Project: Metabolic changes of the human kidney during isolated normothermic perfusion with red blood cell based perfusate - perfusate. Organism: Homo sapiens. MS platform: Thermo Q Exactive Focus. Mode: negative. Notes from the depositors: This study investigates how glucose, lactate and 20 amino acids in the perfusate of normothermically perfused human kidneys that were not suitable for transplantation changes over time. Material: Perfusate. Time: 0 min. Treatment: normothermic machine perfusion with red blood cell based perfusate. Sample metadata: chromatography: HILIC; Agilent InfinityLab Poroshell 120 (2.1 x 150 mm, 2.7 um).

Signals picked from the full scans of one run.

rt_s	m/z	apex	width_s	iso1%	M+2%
104	220.873	1.1e5	10	-	-
104	278.220	3.1e4	5	-	-
105	169.834	2.1e5	13	-	-
105	171.831	1.0e5	14	-	-
105	344.037	7.2e4	11	-	-
105	404.058	3.2e4	8	-	-
105	131.061	3.2e4	13	-	-
105	119.070	3.1e4	16	-	-
105	149.024	3.1e4	4	-	-
105	129.019	2.5e5	24	-	-
105	184.014	3.1e4	8	-	-
105	315.395	2.9e4	8	-	-
106	143.061	2.7e5	1	-	-
106	193.854	2.0e5	10	-	-
106	240.064	1.1e5	7	-	-
106	195.851	4.6e4	10	-	-
107	91.022	1.6e5	4	-	-
107	270.088	3.0e4	8	-	-
107	122.033	3.2e4	6	-	-
107	237.804	4.0e4	6	-	-
107	313.386	3.5e4	11	-	-
107	254.221	3.3e4	5	-	-
108	162.913	3.5e4	11	-	-
108	151.043	1.5e5	20	-	-
108	143.071	7.3e4	6	-	-
108	125.900	5.1e4	5	-	-
108	143.868	4.3e4	7	-	-
108	143.146	4.2e4	3	-	-
108	213.113	3.2e4	16	-	-
109	143.060	1.9e5	2	-	-
109	163.008	4.8e4	12	-	-
109	74.033	3.8e4	17	-	-
109	160.954	7.0e4	13	-	-
109	137.072	4.9e4	14	-	-
109	192.078	4.2e4	8	-	-
109	197.116	3.8e4	6	-	-
109	229.144	3.8e4	14	-	-
109	153.992	3.4e4	23	-	-
109	133.087	3.0e4	5	-	-
109	110.044	2.9e4	5	-	-
